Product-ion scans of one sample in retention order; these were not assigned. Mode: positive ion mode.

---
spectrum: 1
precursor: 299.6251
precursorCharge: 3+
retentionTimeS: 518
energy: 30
mz_values: [71.129,84.081,88.077,89.060,97.065,111.044,113.060,123.080,133.086,139.077,140.144,141.147,179.106,195.101,237.148,265.145,266.745,272.856,283.177,297.127,323.305,323.807,367.328,379.369,393.346,479.457,506.468,507.474,508.472,532.486,618.592,619.596,644.595,645.610,646.602,837.465]
intensity_values: [0.025,0.028,0.013,0.036,0.012,0.012,0.016,0.012,0.037,0.017,1.000,0.070,0.082,0.014,0.050,0.041,0.023,0.016,0.015,0.013,0.076,0.031,0.050,0.026,0.030,0.014,0.295,0.096,0.014,0.020,0.087,0.028,0.015,0.063,0.017,0.011]

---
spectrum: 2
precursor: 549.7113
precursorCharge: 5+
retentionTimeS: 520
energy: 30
mz_values: [253.167,504.311,512.321,530.638,573.340,602.352,615.346,615.679,621.352,621.693,622.031,625.607,625.859,641.360,642.365,643.370,643.866,650.361,650.864,659.389,659.726,672.889,695.895,696.400,731.900,742.416,743.415,759.950,760.447,767.416,770.402,771.403,786.454,795.460,795.953,796.464]
intensity_values: [0.198,0.164,0.361,0.218,0.254,0.182,0.187,0.166,0.720,0.451,0.288,0.153,0.209,0.552,0.308,0.161,0.153,0.152,0.179,0.167,0.174,0.175,0.278,0.216,0.237,0.370,0.154,0.336,0.214,0.169,1.000,0.469,0.175,0.687,0.347,0.215]

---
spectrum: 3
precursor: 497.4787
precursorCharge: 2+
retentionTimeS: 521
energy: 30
mz_values: [70.908,109.074,118.170,135.720,140.144,141.147,199.114,209.963,214.395,233.167,238.397,426.658,440.915,441.416,441.917,497.474,603.547,604.560,609.382,629.574,715.678,716.668,741.688,742.693,743.691,854.817,855.811,856.826,880.821,881.839,937.656]
intensity_values: [0.015,0.017,0.015,0.018,1.000,0.054,0.016,0.014,0.017,0.017,0.017,0.017,0.024,0.062,0.037,0.069,0.096,0.031,0.017,0.028,0.078,0.033,0.026,0.220,0.106,0.290,0.143,0.020,0.034,0.031,0.019]

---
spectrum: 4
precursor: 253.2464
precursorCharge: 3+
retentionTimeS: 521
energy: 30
mz_values: [57.071,58.066,59.070,59.324,71.086,73.997,93.985,95.751,98.984,106.842,111.044,123.116,135.082,137.060,140.144,141.147,151.075,197.117,211.547,217.124,219.764,235.131,308.788,365.314,367.330,368.332,477.442,478.394,479.398,503.463,506.466,507.462,538.349]
intensity_values: [0.289,1.000,0.031,0.019,0.025,0.019,0.021,0.018,0.157,0.022,0.023,0.039,0.022,0.027,0.793,0.062,0.030,0.067,0.019,0.025,0.019,0.032,0.037,0.039,0.199,0.028,0.056,0.044,0.032,0.031,0.090,0.038,0.024]

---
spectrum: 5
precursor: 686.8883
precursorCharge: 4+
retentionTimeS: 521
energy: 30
mz_values: [253.167,616.680,641.363,655.122,655.376,655.615,659.389,682.883,683.137,686.894,695.895,696.383,731.412,742.416,751.438,759.930,760.447,760.944,770.405,771.403,786.935,787.438,795.461,795.949,796.464,860.525,867.486,867.995,883.505,903.515,931.531,932.044,932.530,933.043,940.521,1027.543]
intensity_values: [0.193,0.179,0.334,0.264,0.172,0.171,0.176,0.272,0.275,1.000,0.335,0.303,0.246,0.276,0.244,0.409,0.273,0.195,0.901,0.295,0.197,0.228,0.960,0.973,0.528,0.209,0.184,0.198,0.221,0.280,0.312,0.490,0.233,0.225,0.360,0.267]

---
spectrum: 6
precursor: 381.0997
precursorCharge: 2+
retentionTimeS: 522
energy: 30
mz_values: [58.066,70.066,91.055,114.038,116.071,122.028,130.051,140.144,145.061,154.000,160.043,161.047,162.039,176.071,177.032,177.999,179.049,195.026,199.071,211.020,217.063,218.065,220.042,221.129,231.044,235.021,265.030,279.082,295.073,297.088,298.052,299.055,336.825,352.063,354.837,527.132]
intensity_values: [0.017,0.023,0.024,0.161,0.035,0.042,0.101,0.011,0.039,0.019,1.000,0.052,0.014,0.083,0.159,0.014,0.017,0.013,0.022,0.019,0.139,0.013,0.067,0.015,0.176,0.069,0.028,0.011,0.040,0.021,0.230,0.020,0.016,0.019,0.031,0.029]

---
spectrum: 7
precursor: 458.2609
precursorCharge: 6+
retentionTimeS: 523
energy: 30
mz_values: [189.455,200.663,253.164,256.073,353.692,512.321,759.930,795.974,1446.496,1831.802]
intensity_values: [0.474,0.455,1.000,0.500,0.489,0.840,0.572,0.963,0.616,0.636]

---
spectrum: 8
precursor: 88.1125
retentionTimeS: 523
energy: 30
mz_values: [56.051,60.082,69.071,70.066,71.069,72.045,72.999]
intensity_values: [0.036,0.023,0.029,1.000,0.024,0.025,0.095]

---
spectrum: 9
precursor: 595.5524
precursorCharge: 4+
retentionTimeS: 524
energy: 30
mz_values: [177.252,191.633,400.981,427.420,440.222,486.239,518.268,562.786,631.661,677.348,978.367,1089.950,1292.944]
intensity_values: [0.506,0.521,0.520,0.568,0.642,0.482,0.792,1.000,0.750,0.596,0.626,0.552,0.658]

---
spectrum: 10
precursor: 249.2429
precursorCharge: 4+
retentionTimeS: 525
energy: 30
mz_values: [72.491,83.086,84.081,140.144,141.147,161.096,173.081,176.120,204.140,245.719,285.611,302.280,302.784,315.291,325.282,351.294,358.342,358.845,359.348,371.348,371.850,372.354,464.417,465.425,490.436,491.437,576.546,577.545,602.567,603.563,604.560]
intensity_values: [0.012,0.014,0.034,1.000,0.092,0.036,0.016,0.013,0.014,0.039,0.020,0.121,0.060,0.022,0.010,0.026,0.159,0.082,0.011,0.022,0.021,0.010,0.276,0.077,0.053,0.012,0.159,0.052,0.037,0.065,0.029]

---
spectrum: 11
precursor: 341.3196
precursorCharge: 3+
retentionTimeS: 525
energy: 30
mz_values: [84.081,119.497,125.061,126.467,140.144,141.147,191.163,197.083,205.720,323.018,352.107,385.850,386.346,441.907,442.411,442.906,492.409,631.545,632.552,633.548,657.562,721.000,743.674,744.666,745.670,754.987,769.700,770.696,771.688,917.851]
intensity_values: [0.030,0.017,0.016,0.016,1.000,0.082,0.017,0.019,0.019,0.017,0.018,0.161,0.070,0.081,0.065,0.039,0.040,0.245,0.087,0.024,0.052,0.019,0.154,0.069,0.022,0.021,0.029,0.099,0.035,0.021]

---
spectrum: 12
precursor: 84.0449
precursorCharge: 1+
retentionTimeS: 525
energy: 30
mz_values: [55.055,56.051,56.965,67.055,71.953,84.045]
intensity_values: [0.063,0.213,0.007,0.005,0.009,1.000]

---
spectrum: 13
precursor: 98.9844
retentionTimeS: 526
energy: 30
mz_values: [58.030,61.900,70.066,71.050,72.046,81.071,83.086,98.984]
intensity_values: [0.008,0.006,0.010,0.011,0.006,0.009,0.010,1.000]

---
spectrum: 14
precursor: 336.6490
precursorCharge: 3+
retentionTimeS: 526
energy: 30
mz_values: [70.206,83.051,84.081,93.839,97.065,99.045,101.060,107.014,109.066,115.076,123.080,125.061,128.632,140.144,141.147,155.108,157.087,160.042,161.046,162.039,164.207,169.087,176.071,177.075,344.658,378.837,379.341,434.900,504.418,579.285,617.538,618.529,729.654,730.663,755.676,756.662]
intensity_values: [0.155,0.034,0.039,0.034,0.101,0.046,0.140,0.029,0.039,0.133,0.052,0.049,0.043,1.000,0.064,0.031,0.052,0.236,0.209,0.083,0.031,0.048,0.211,0.238,0.036,0.091,0.038,0.083,0.053,0.039,0.248,0.082,0.194,0.045,0.052,0.071]

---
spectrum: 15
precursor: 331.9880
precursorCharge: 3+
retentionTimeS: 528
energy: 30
mz_values: [84.081,86.097,98.984,101.060,111.044,129.055,140.144,141.147,169.087,173.129,185.080,201.123,203.093,219.134,315.291,371.354,371.850,372.348,372.852,427.915,428.411,428.917,464.419,490.438,576.547,577.543,602.562,603.549,604.563,629.575,715.672,716.691,717.693,741.692,742.691,743.685]
intensity_values: [0.021,0.042,0.049,0.025,0.038,0.032,1.000,0.094,0.041,0.027,0.013,0.029,0.010,0.036,0.021,0.012,0.123,0.055,0.014,0.136,0.078,0.025,0.040,0.021,0.028,0.011,0.014,0.187,0.060,0.031,0.190,0.087,0.021,0.037,0.049,0.018]

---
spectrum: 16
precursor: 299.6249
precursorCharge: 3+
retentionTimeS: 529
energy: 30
mz_values: [69.552,81.472,84.081,89.060,123.080,133.086,139.075,140.144,141.147,177.113,179.108,209.856,244.989,283.177,323.304,323.807,364.059,367.329,379.369,393.346,506.468,507.473,532.474,618.595,619.596,644.595,645.605,646.602]
intensity_values: [0.125,0.018,0.033,0.058,0.019,0.047,0.062,1.000,0.069,0.024,0.025,0.020,0.020,0.037,0.078,0.033,0.020,0.038,0.039,0.043,0.351,0.114,0.036,0.122,0.036,0.036,0.067,0.034]

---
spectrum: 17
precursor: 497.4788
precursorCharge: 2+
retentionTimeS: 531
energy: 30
mz_values: [70.121,84.081,89.278,125.898,140.144,141.147,143.135,280.650,347.644,441.416,441.917,497.475,593.382,603.549,604.560,629.574,715.672,742.694,743.690,768.708,854.814,855.816,880.821,881.814]
intensity_values: [0.102,0.016,0.019,0.020,1.000,0.067,0.019,0.019,0.019,0.094,0.035,0.129,0.021,0.089,0.024,0.028,0.085,0.194,0.098,0.040,0.312,0.131,0.026,0.036]

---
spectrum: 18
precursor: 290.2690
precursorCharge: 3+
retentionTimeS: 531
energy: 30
mz_values: [69.586,84.082,97.065,97.727,101.060,109.066,127.076,140.144,141.147,167.107,169.087,172.066,183.077,185.116,195.101,227.128,237.114,255.123,273.134,309.267,309.773,339.260,365.334,365.823,366.329,461.375,478.394,479.385,504.407,573.497,590.529,591.509,592.519,616.535,617.524,618.529]
intensity_values: [0.068,0.021,0.023,0.023,0.019,0.017,0.031,1.000,0.060,0.021,0.084,0.021,0.024,0.026,0.017,0.050,0.033,0.034,0.028,0.047,0.021,0.040,0.068,0.102,0.041,0.033,0.122,0.098,0.030,0.035,0.166,0.111,0.026,0.019,0.047,0.029]

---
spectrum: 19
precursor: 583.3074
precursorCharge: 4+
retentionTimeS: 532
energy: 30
mz_values: [171.113,200.139,228.134,242.151,271.175,299.173,358.709,514.174,551.916,615.361,619.362,699.390,701.835,716.410,717.413,718.418,774.318,807.449,815.473,816.490,858.947,886.526,887.503,894.465,959.996,960.504,971.811,976.396,995.510,996.017,1014.609,1015.621,1090.462,1127.693,1203.547,1204.537]
intensity_values: [0.150,0.050,0.354,0.050,0.048,0.106,0.156,0.067,0.070,0.080,0.070,0.074,0.096,1.000,0.424,0.071,0.053,0.049,0.161,0.074,0.096,0.327,0.101,0.127,0.079,0.095,0.051,0.068,0.082,0.068,0.157,0.063,0.061,0.084,0.089,0.078]

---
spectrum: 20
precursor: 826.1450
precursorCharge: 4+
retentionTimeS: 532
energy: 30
mz_values: [263.101,280.133,288.136,325.187,358.671,463.270,505.300,542.364,592.314,733.141,762.440,951.449,1019.531,1166.525,2735.170]
intensity_values: [1.000,0.819,0.473,0.561,0.516,0.484,0.530,0.495,0.767,0.605,0.920,0.521,0.617,0.668,0.621]

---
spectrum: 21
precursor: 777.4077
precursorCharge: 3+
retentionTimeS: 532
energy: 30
mz_values: [171.113,200.139,228.134,271.180,299.173,313.224,615.361,699.386,716.410,717.411,718.418,807.950,815.476,816.487,858.947,859.449,886.524,887.526,894.461,894.973,959.996,960.476,960.984,995.510,996.015,996.494,1014.607,1015.621,1104.496,1109.071,1127.694,1203.549,1204.537,1316.635,1361.802,1362.810]
intensity_values: [0.143,0.065,0.493,0.059,0.185,0.159,0.057,0.095,1.000,0.299,0.070,0.085,0.205,0.093,0.052,0.079,0.366,0.127,0.099,0.068,0.083,0.088,0.066,0.122,0.162,0.077,0.215,0.112,0.056,0.070,0.105,0.112,0.064,0.051,0.116,0.074]

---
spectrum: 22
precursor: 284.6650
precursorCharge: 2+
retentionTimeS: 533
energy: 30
mz_values: [57.071,58.066,63.277,70.066,70.876,72.082,97.065,99.045,105.188,109.101,120.081,121.084,140.144,166.086,195.073,197.130,203.106,211.154,221.117,239.152,245.131,256.178,266.729,267.122,274.186,287.150,288.155,304.177,305.181,375.254,401.171,404.229,421.252,422.262,437.137,464.417]
intensity_values: [0.045,0.193,0.019,0.022,0.059,0.272,0.021,0.018,0.019,0.026,1.000,0.054,0.143,0.157,0.020,0.020,0.024,0.045,0.026,0.021,0.027,0.027,0.022,0.029,0.037,0.339,0.049,0.212,0.034,0.053,0.020,0.030,0.239,0.045,0.020,0.056]

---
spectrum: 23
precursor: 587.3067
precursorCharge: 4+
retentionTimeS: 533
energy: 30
mz_values: [171.113,228.134,290.151,358.709,434.333,529.157,555.748,716.410,717.414,815.473,853.506,886.501,887.529,894.440,2104.699,2346.111]
intensity_values: [0.121,0.228,0.099,0.262,0.118,0.114,0.124,1.000,0.395,0.223,0.119,0.269,0.206,0.156,0.133,0.150]

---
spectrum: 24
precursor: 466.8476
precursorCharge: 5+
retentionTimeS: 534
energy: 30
mz_values: [171.113,228.134,308.161,358.709,448.934,462.015,588.274,716.408,717.414,886.526,887.503,1599.532,1960.286]
intensity_values: [0.123,0.271,0.233,0.172,0.111,0.076,0.141,1.000,0.312,0.224,0.101,0.085,0.095]

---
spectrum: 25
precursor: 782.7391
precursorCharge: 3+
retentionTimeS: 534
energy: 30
mz_values: [171.113,179.217,228.134,242.080,248.162,382.209,543.792,716.413,717.414,815.473,886.526,887.529,1240.700]
intensity_values: [0.144,0.119,0.244,0.107,0.115,0.120,0.140,1.000,0.497,0.231,0.492,0.260,0.156]

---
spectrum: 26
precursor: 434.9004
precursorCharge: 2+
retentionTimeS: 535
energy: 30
mz_values: [71.086,85.102,109.066,109.877,123.082,124.251,140.144,141.147,149.023,150.029,169.087,242.638,264.855,278.791,434.900,478.394,479.398,489.253,590.527,591.508,617.538,618.534,619.523,627.377,729.658,730.648,731.656,755.676]
intensity_values: [0.082,0.046,0.020,0.015,0.019,0.015,1.000,0.088,0.048,0.017,0.109,0.016,0.017,0.016,0.036,0.058,0.031,0.018,0.059,0.030,0.131,0.086,0.024,0.020,0.270,0.124,0.045,0.034]

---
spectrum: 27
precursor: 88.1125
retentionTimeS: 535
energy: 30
mz_values: [56.050,60.082,69.071,70.066,72.045,72.999]
intensity_values: [0.045,0.025,0.032,1.000,0.027,0.097]

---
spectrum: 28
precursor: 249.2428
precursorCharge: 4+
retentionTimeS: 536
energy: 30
mz_values: [70.227,84.081,97.728,105.034,106.037,140.144,141.147,161.096,165.971,168.109,182.973,200.984,204.140,214.115,217.991,225.992,236.002,244.003,245.722,301.786,302.280,302.783,351.300,358.342,358.845,359.348,371.354,372.354,464.418,465.426,490.434,576.545,577.546,602.568,603.563,604.560]
intensity_values: [0.030,0.022,0.016,0.171,0.013,1.000,0.086,0.041,0.027,0.012,0.054,0.019,0.018,0.012,0.079,0.059,0.071,0.021,0.033,0.016,0.113,0.028,0.022,0.177,0.089,0.019,0.012,0.013,0.217,0.062,0.052,0.139,0.056,0.043,0.071,0.022]

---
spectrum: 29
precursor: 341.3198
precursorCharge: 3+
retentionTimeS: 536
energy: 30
mz_values: [83.086,84.081,97.729,123.081,140.144,141.147,169.085,183.102,329.285,385.849,386.347,386.843,441.909,442.411,442.906,455.418,479.378,492.412,493.416,518.424,604.532,631.544,632.555,633.533,657.569,658.570,743.672,744.671,745.669,769.679,770.678,771.694]
intensity_values: [0.011,0.024,0.017,0.012,1.000,0.083,0.012,0.026,0.014,0.129,0.049,0.028,0.079,0.057,0.022,0.013,0.011,0.057,0.022,0.015,0.020,0.238,0.091,0.032,0.039,0.012,0.174,0.094,0.032,0.029,0.099,0.049]

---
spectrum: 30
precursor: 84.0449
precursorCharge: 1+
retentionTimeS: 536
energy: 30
mz_values: [55.055,56.051,56.965,71.953,84.045]
intensity_values: [0.083,0.211,0.007,0.013,1.000]

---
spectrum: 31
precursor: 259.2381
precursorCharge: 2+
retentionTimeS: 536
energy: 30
mz_values: [57.071,58.066,59.070,71.453,83.086,111.081,113.060,115.075,121.102,123.118,140.144,153.090,166.632,167.133,169.085,177.126,195.137,203.175,220.899,222.694,223.196,224.135,239.198,241.143,259.238,265.215,266.208,292.224,332.258,378.334,379.334,388.319,404.353,405.353,500.445,504.407]
intensity_values: [0.086,1.000,0.029,0.024,0.013,0.040,0.043,0.015,0.013,0.064,0.154,0.014,0.225,0.045,0.014,0.014,0.020,0.021,0.013,0.431,0.134,0.012,0.058,0.015,0.409,0.030,0.068,0.012,0.031,0.450,0.101,0.019,0.141,0.046,0.018,0.011]

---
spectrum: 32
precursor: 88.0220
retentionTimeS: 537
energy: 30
mz_values: [56.051,69.071,70.066,72.999]
intensity_values: [0.038,0.093,1.000,0.095]

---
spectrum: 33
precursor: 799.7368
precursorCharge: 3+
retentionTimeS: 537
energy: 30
mz_values: [166.087,187.144,195.318,212.103,215.141,269.120,276.134,277.116,339.711,431.769,462.288,542.867,579.364,889.513,890.545,1002.608,1060.198,1114.803]
intensity_values: [0.928,0.657,0.353,0.728,0.433,0.354,1.000,0.777,0.368,0.421,0.570,0.381,0.542,0.516,0.601,0.427,0.390,0.434]

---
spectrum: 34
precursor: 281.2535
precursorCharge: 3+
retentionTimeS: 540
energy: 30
mz_values: [69.758,84.081,95.086,101.852,109.102,140.144,141.147,149.412,208.882,221.117,236.878,253.880,254.888,312.213,318.987,351.807,352.314,433.339,451.352,452.355,545.468,563.473,564.474,589.481]
intensity_values: [0.090,0.031,0.028,0.024,0.034,1.000,0.074,0.023,0.028,0.027,0.063,0.040,0.057,0.046,0.025,0.095,0.038,0.043,0.170,0.053,0.040,0.193,0.082,0.039]

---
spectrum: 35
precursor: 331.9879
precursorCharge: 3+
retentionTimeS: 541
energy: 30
mz_values: [83.086,84.081,88.076,98.984,140.144,141.147,169.087,171.102,315.291,371.354,371.850,372.347,372.852,427.916,428.412,464.417,465.425,490.437,576.545,602.563,603.549,604.561,629.574,715.673,716.691,717.700,741.694,742.689,743.684]
intensity_values: [0.011,0.027,0.011,0.055,1.000,0.091,0.020,0.012,0.022,0.017,0.105,0.044,0.011,0.123,0.047,0.041,0.012,0.021,0.031,0.011,0.169,0.068,0.033,0.175,0.083,0.018,0.041,0.050,0.017]

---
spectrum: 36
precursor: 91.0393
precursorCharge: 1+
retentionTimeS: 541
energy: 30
mz_values: [58.034,59.031,65.040,69.002,70.066,72.082,73.046,77.041]
intensity_values: [0.038,0.277,0.032,0.029,0.054,1.000,0.152,0.118]

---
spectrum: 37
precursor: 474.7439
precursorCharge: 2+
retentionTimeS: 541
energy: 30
mz_values: [66.318,67.044,70.066,84.081,85.850,86.097,88.076,99.286,102.055,129.102,130.065,132.102,140.144,158.034,159.093,160.043,170.061,171.064,199.109,226.154,227.102,234.129,243.134,244.133,261.141,264.638,289.136,306.159,317.131,356.147,445.222,469.229,487.239,488.239,615.332]
intensity_values: [0.034,0.038,0.333,0.097,0.040,0.424,0.046,0.035,0.201,0.195,0.136,0.318,0.044,0.041,0.729,0.052,1.000,0.093,0.107,0.046,0.316,0.070,0.265,0.043,0.059,0.040,0.151,0.090,0.068,0.301,0.105,0.132,0.421,0.080,0.078]

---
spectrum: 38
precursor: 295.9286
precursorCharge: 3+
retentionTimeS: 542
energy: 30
mz_values: [70.775,106.480,140.144,140.674,141.147,201.863,202.018,208.882,219.875,221.114,222.899,236.878,250.893,254.887,265.867,268.903,279.126,281.911,373.824,396.128,495.379,496.371,570.862,607.508,608.513,633.518,634.517,684.528,764.862]
intensity_values: [0.029,0.030,1.000,0.034,0.084,0.057,0.035,0.039,0.051,0.031,0.042,0.161,0.153,0.167,0.041,0.118,0.042,0.061,0.086,0.032,0.191,0.044,0.036,0.177,0.044,0.043,0.044,0.041,0.035]

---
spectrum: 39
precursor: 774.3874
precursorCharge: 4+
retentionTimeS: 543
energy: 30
mz_values: [229.118,247.130,319.273,366.236,371.198,486.229,491.085,844.426,862.444,863.453,867.777,919.990,929.969,930.453,936.621,938.991,944.473,944.804,950.142,950.476,950.809,985.986,993.993,994.468,2791.657]
intensity_values: [0.274,0.661,0.270,0.272,0.284,0.369,0.318,0.335,1.000,0.367,0.302,0.328,0.379,0.358,0.297,0.463,0.289,0.419,0.534,0.518,0.354,0.389,0.898,0.701,0.353]

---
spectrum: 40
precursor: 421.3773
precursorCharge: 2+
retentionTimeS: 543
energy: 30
mz_values: [69.727,71.086,71.197,71.662,72.090,81.882,85.102,97.065,97.734,103.105,115.075,118.498,131.473,140.144,141.147,149.023,150.027,181.112,194.701,198.013,200.128,233.231,266.291,328.629,421.375,451.344,563.470,590.486,591.495,624.214,684.596,702.616,703.620,728.625,784.304,800.509]
intensity_values: [0.166,0.190,0.027,0.029,0.103,0.024,0.073,0.030,0.041,0.027,0.030,0.024,0.025,1.000,0.116,0.089,0.079,0.026,0.024,0.025,0.026,0.024,0.030,0.028,0.047,0.055,0.083,0.115,0.034,0.028,0.076,0.206,0.070,0.030,0.034,0.031]

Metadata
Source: Homo sapiens
Mass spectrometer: Agilent 6545 QTOF
Extract: 80% methanol
Strain: MDA-MB-231
Genotype: KDM2B knockdown (shKDM2B)
Material: breast cancer cells
Run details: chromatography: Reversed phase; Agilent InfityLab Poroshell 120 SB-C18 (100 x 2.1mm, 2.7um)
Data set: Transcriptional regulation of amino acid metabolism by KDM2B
